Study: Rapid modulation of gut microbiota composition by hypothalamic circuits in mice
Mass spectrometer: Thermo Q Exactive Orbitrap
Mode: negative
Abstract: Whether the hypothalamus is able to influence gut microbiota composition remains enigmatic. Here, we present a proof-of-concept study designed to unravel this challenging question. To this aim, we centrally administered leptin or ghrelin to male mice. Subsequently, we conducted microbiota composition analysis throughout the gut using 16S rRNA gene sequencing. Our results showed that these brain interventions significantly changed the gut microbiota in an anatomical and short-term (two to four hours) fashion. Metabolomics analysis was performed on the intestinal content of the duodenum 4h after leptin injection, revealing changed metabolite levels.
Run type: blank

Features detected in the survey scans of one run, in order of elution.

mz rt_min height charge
149.9956 0.40 5.2e6 -
91.0072 0.62 5.6e5 -
82.9723 0.62 4.6e5 -
80.9752 0.68 1.4e6 -
86.0002 0.68 1.2e6 -
132.8691 0.68 7.7e5 -
91.0044 0.73 6.7e7 1
61.9883 0.73 8.9e6 -
128.0366 0.73 1.5e6 -
86.0001 0.79 1.3e6 -
265.1478 0.84 2.3e7 -
309.1741 0.84 6.7e6 -
293.1790 0.84 3.6e6 -
353.2005 0.84 3.5e6 -
68.9958 0.84 8.6e5 -
325.1845 0.89 9.9e6 1
339.2002 0.89 9.2e6 -
82.9724 0.89 5.7e5 -
311.1688 0.95 9.6e6 1
297.1530 0.95 4.5e6 -
329.1527 0.95 3.2e5 -
91.0044 1.00 1.0e8 1
128.0367 1.00 3.8e6 -
197.8087 1.00 3.0e6 -
160.8431 1.00 2.5e6 1
195.8116 1.00 2.4e6 -
133.0155 1.00 1.7e6 -
255.8221 1.00 1.6e6 -
257.8192 1.00 1.5e6 -
199.8057 1.00 1.4e6 -
132.8691 1.00 1.1e6 -
80.9753 1.00 1.0e6 -
189.8589 1.00 8.7e5 -
66.0097 1.00 7.1e5 -
164.8371 1.00 6.8e5 -
159.0674 1.00 6.3e5 -
259.8159 1.00 4.8e5 -
201.8027 1.00 2.8e5 -
119.9483 1.06 1.4e6 -
187.8618 1.06 1.4e6 -
96.0099 1.06 6.4e5 -
248.9218 1.06 5.2e5 -
121.9454 1.06 4.9e5 -
139.0049 1.06 3.9e5 -
166.0155 1.06 3.1e5 -
129.0206 1.06 3.0e5 -
92.9287 1.06 2.8e5 -
149.9956 1.11 1.4e7 1
146.9672 1.11 7.2e6 -
89.0251 1.11 1.3e6 -
231.9438 1.11 3.0e5 -
124.9853 1.22 2.3e6 -
162.9410 1.22 1.4e6 -
141.9249 1.22 9.2e5 -
121.0057 1.22 3.8e5 -
182.9895 1.27 1.6e8 1
228.9945 1.27 9.6e7 1
112.9869 1.27 2.4e7 1
245.9844 1.27 1.4e7 -
132.9931 1.27 3.0e6 -
166.9947 1.27 1.3e6 -
218.9657 1.27 9.9e5 -
210.9840 1.27 6.2e5 -
140.9874 1.27 5.4e5 -
61.9883 1.33 1.8e7 1
83.0255 1.33 1.8e6 -
187.0985 1.33 1.1e6 -
125.9302 1.33 9.3e5 -
228.9827 1.33 6.0e5 -
157.0517 1.33 2.6e5 -
134.0009 1.38 4.6e5 1
102.9579 1.38 2.8e5 -
265.1477 1.44 1.0e7 -
149.9956 1.44 8.0e6 -
293.1791 1.44 3.8e6 -
133.0155 1.44 2.2e6 -
128.0366 1.44 2.1e6 -
144.9246 1.44 1.1e6 -
100.9346 1.44 4.0e5 -
173.0829 1.44 3.6e5 -
94.0054 1.44 2.5e5 -
191.0104 1.44 2.3e5 -
311.1687 1.49 1.0e7 -
325.1845 1.49 8.3e6 1
339.2001 1.49 4.5e6 -
159.0674 1.49 1.5e6 -
145.0518 1.49 1.1e6 -
183.0051 1.49 9.9e5 -
93.0101 1.49 9.5e5 -
113.0005 1.49 6.2e5 -
296.9815 1.49 4.6e5 -
187.0620 1.49 4.0e5 -
171.0674 1.49 3.7e5 -
127.0162 1.49 2.9e5 -
110.0008 1.49 2.7e5 -
129.0207 1.55 7.9e6 -
165.0204 1.55 5.1e6 -
89.0251 1.55 2.2e6 1
131.0361 1.55 7.8e5 -
121.0308 1.55 6.2e5 -
